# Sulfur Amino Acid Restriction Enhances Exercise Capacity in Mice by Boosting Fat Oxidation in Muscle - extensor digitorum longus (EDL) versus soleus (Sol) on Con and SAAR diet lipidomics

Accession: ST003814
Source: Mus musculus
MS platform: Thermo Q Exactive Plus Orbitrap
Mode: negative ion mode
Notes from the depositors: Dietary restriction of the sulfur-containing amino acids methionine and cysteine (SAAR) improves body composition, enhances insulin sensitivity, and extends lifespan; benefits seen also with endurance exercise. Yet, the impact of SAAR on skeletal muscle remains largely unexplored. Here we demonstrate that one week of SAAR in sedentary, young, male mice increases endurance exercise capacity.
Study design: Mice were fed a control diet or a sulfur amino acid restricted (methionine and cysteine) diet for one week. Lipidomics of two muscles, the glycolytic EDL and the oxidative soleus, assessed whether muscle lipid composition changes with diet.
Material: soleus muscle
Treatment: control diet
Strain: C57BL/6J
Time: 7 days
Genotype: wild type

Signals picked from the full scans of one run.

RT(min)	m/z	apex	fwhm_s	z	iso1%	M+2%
8.20	377.270	2.3e5	17	-	-	-
8.20	323.259	2.2e5	42	-	-	-
8.20	353.216	1.9e5	22	-	-	-
8.20	766.403	1.7e5	11	-	-	-
8.20	946.714	1.6e5	6	-	-	-
8.20	594.342	1.6e5	11	1	54	-
8.20	726.420	1.4e5	8	-	-	-
8.20	583.422	1.1e5	59	-	-	-
8.20	526.382	1.0e5	31	-	-	-
8.23	440.375	5.9e5	8	1	31	-
8.23	508.260	5.5e5	10	1	37	-
8.23	380.354	3.4e5	8	1	32	-
8.23	363.253	2.3e5	13	-	-	-
8.23	628.362	2.2e5	18	1	39	-
8.23	358.239	1.6e5	8	-	-	-
8.23	909.715	1.5e5	7	-	-	-
8.23	502.375	1.5e5	11	-	-	-
8.23	465.358	1.4e5	29	-	-	-
8.23	397.200	1.3e5	11	-	-	-
8.23	519.348	1.3e5	10	-	-	-
8.23	648.373	1.2e5	7	-	-	-
8.23	231.087	9.9e4	136	-	-	-
8.25	566.368	7.3e5	8	1	31	-
8.25	236.988	4.6e5	10	-	-	-
8.25	721.373	3.8e5	10	1	43	-
8.25	748.392	3.0e5	8	1	40	-
8.25	734.425	1.3e5	10	-	-	-
8.27	395.317	6.3e5	24	-	-	-
8.27	552.273	5.2e5	10	-	-	-
8.27	489.278	5.1e5	11	1	36	-
8.27	238.985	3.6e5	8	-	-	-
8.27	439.343	3.1e5	36	1	30	-
8.27	539.395	1.8e5	49	1	37	-
8.27	393.301	1.7e5	42	-	-	-
8.27	670.395	1.5e5	13	-	-	-
8.27	682.506	1.3e5	6	-	-	-
8.27	528.273	1.1e5	7	-	-	-
8.30	339.158	6.6e5	8	1	18	-
8.30	638.369	4.5e5	13	1	35	-
8.30	604.363	4.2e5	17	1	36	-
8.30	355.228	2.3e5	25	-	-	-
8.30	492.033	2.0e5	6	-	-	-
8.30	494.030	1.9e5	6	-	-	-
8.30	591.294	1.5e5	10	-	-	-
8.30	656.379	1.4e5	13	-	-	-
8.30	413.195	1.3e5	7	-	-	-
8.30	488.302	1.1e5	6	-	-	-
8.30	493.354	1.0e5	52	-	-	-
8.32	375.218	1.7e5	8	-	-	-
8.34	355.286	4.2e5	17	1	28	-
8.34	355.204	2.8e5	10	-	-	-
8.34	752.488	2.2e5	6	-	-	-
8.34	554.755	1.9e5	11	-	-	-
8.34	526.294	1.9e5	10	1	37	-
8.34	624.353	1.7e5	10	-	-	-
8.34	979.697	1.5e5	6	-	-	-
8.34	301.266	1.5e5	29	-	-	-
8.34	328.258	1.1e5	15	-	-	-
8.34	309.102	1.0e5	36	-	-	-
8.37	211.170	5.4e5	13	1	19	-
8.37	407.317	4.8e5	15	1	27	-
8.37	331.228	3.3e5	34	1	23	-
8.37	457.366	2.9e5	10	-	-	-
8.37	569.223	2.3e5	8	-	-	-
8.37	396.320	1.7e5	22	-	-	-
8.39	239.060	8.0e5	8	-	-	-
8.39	530.302	6.7e5	10	1	28	27
8.39	540.331	3.6e5	10	1	38	-
8.39	251.129	3.6e5	10	-	-	-
8.39	553.928	2.7e5	11	-	-	-
8.39	718.353	2.7e5	10	-	-	-
8.39	557.321	2.5e5	10	-	-	-
8.39	541.411	1.5e5	52	1	35	-
8.39	523.400	1.3e5	56	-	-	-
8.39	269.249	1.3e5	17	-	-	-
8.39	792.577	1.3e5	8	-	-	-
8.39	240.059	1.3e5	6	-	-	-
8.39	612.306	1.2e5	8	-	-	-
8.39	339.054	1.1e5	7	-	-	-
8.39	810.587	1.0e5	8	-	-	-
8.39	568.325	1.0e5	10	-	-	-
8.41	299.223	7.1e5	13	1	20	-
8.41	224.028	3.6e5	8	-	-	-
8.41	413.328	3.2e5	13	1	29	-
8.41	423.348	3.2e5	13	-	-	-
8.41	536.300	2.0e5	13	1	39	-
8.41	331.265	1.7e5	10	-	-	-
8.41	553.411	1.3e5	70	-	-	-
8.41	351.173	1.3e5	15	-	-	-
8.41	497.093	1.3e5	7	-	-	-
8.41	365.306	1.3e5	17	-	-	-
8.41	297.408	1.2e5	17	-	-	-
8.41	343.168	1.1e5	8	-	-	-
8.41	256.200	1.1e5	11	-	-	-
8.41	534.381	1.0e5	8	-	-	-
8.44	453.359	4.2e5	28	1	25	-
8.44	411.348	4.1e5	13	1	28	-
8.44	427.343	3.9e5	14	1	30	-
8.44	664.383	2.6e5	13	1	38	-
8.44	511.401	2.1e5	49	1	46	-
8.44	357.208	1.9e5	8	-	-	-
8.44	698.426	1.0e5	21	1	46	-
8.44	620.357	9.8e4	13	-	-	-
8.46	690.399	1.4e5	15	-	-	-
8.46	490.018	1.1e5	7	-	-	-
8.46	413.364	1.1e5	14	-	-	-
8.46	200.174	1.1e5	10	-	-	-
8.46	680.380	1.1e5	11	-	-	-
8.48	489.260	7.4e5	14	1	33	-
8.48	307.264	6.8e5	11	1	23	-
8.48	341.306	6.2e5	11	1	26	-
8.48	341.213	3.2e5	11	1	21	-
8.48	510.380	3.2e5	10	1	30	-
8.48	235.170	1.6e5	30	-	-	-
8.51	345.244	2.6e5	31	1	25	-
8.51	441.359	2.4e5	17	1	32	-
8.51	421.333	1.7e5	17	1	35	-
8.51	682.395	1.3e5	17	-	-	-
8.51	666.399	1.1e5	14	-	-	-
8.53	421.294	3.2e5	10	1	23	-
8.53	375.267	1.8e5	11	-	-	-
8.53	650.368	1.1e5	11	-	-	-
8.53	339.089	1.1e5	7	-	-	-
8.53	269.155	1.1e5	8	-	-	-
8.53	858.478	9.8e4	52	-	-	-
8.55	687.412	4.1e5	11	1	44	-
8.55	723.389	1.9e5	11	1	50	-
8.55	506.326	1.6e5	18	1	43	-
8.55	493.390	1.5e5	30	1	36	-
8.55	750.408	1.5e5	10	1	41	-
8.55	793.439	1.5e5	10	1	57	-
8.55	704.415	1.3e5	25	-	-	-
8.58	662.366	1.9e5	18	1	36	-
8.58	598.373	1.1e5	8	1	55	-
8.60	562.316	1.4e5	16	1	40	-
8.60	982.479	1.3e5	28	1	49	-
8.60	460.284	1.1e5	7	1	47	-
8.60	578.311	1.0e5	13	-	-	-
8.62	395.244	3.1e5	17	1	25	-
8.62	351.291	2.7e5	13	-	-	-
8.62	391.285	1.5e5	17	-	-	-
8.62	297.080	1.4e5	35	-	-	-
8.62	264.161	1.4e5	20	-	-	-
8.62	961.549	1.3e5	45	-	-	-
8.62	608.358	1.3e5	10	-	-	-
8.62	669.401	1.2e5	8	-	-	-
8.62	445.310	1.0e5	11	-	-	-
8.65	341.270	3.9e5	14	1	24	-
8.65	303.233	1.0e5	14	-	-	-
8.65	472.328	1.0e5	11	-	-	-
8.67	355.322	3.5e5	13	1	27	-
8.69	205.160	3.3e5	10	-	-	-
8.69	671.417	2.2e5	11	1	42	-
8.69	707.394	1.2e5	11	-	-	-
8.69	734.414	1.0e5	8	-	-	-
8.72	478.294	4.1e5	18	1	30	-
8.72	333.244	3.3e5	13	1	28	-
8.72	538.352	3.0e5	11	1	32	-
8.72	223.170	2.5e5	21	-	-	-
8.72	648.389	1.1e5	11	-	-	-
8.74	365.233	3.9e5	10	1	24	-
8.74	540.368	2.5e5	10	-	-	-
8.74	934.493	1.6e5	31	1	52	-
8.74	708.446	1.0e5	14	-	-	-
8.77	497.385	5.3e5	16	1	36	-
8.77	568.363	4.2e5	10	1	36	-
8.77	353.174	3.1e5	10	-	-	-
8.77	355.228	2.8e5	13	1	27	-
8.77	585.218	2.0e5	8	1	33	-
8.79	380.223	4.9e5	8	1	27	36
8.79	426.359	2.5e5	10	1	22	-
8.79	960.546	2.4e5	42	-	-	-
8.79	568.384	1.7e5	10	-	-	-
8.79	231.176	1.6e5	11	-	-	-
8.79	442.390	1.5e5	8	-	-	-
8.79	333.220	1.5e5	16	-	-	-
8.79	297.406	1.4e5	47	-	-	-
8.79	301.181	1.3e5	13	-	-	-
8.79	458.085	1.2e5	35	-	-	-
8.79	932.477	1.1e5	30	-	-	-
8.79	530.370	1.1e5	16	-	-	-
8.81	467.374	6.3e5	16	1	31	-
8.81	247.171	3.0e5	11	1	19	-
8.81	351.216	2.5e5	10	-	-	-
8.81	950.489	2.5e5	31	1	58	-
8.81	918.498	2.1e5	45	1	52	-
8.81	301.217	2.1e5	11	-	-	-
8.81	281.174	1.7e5	10	-	-	-
8.81	200.174	1.6e5	10	-	-	-
8.81	401.231	1.5e5	13	-	-	-
8.81	413.210	1.4e5	10	-	-	-
8.81	916.482	1.3e5	35	1	43	-
8.81	225.223	1.2e5	10	-	-	-
8.81	944.551	1.1e5	71	-	-	-
8.84	423.348	2.9e5	17	1	30	-
8.84	724.405	2.2e5	11	1	34	-
8.84	427.307	2.2e5	14	-	-	-
8.84	900.488	1.5e5	33	1	41	-
8.86	237.186	6.4e5	10	1	15	-
8.86	386.092	6.4e5	11	1	21	32
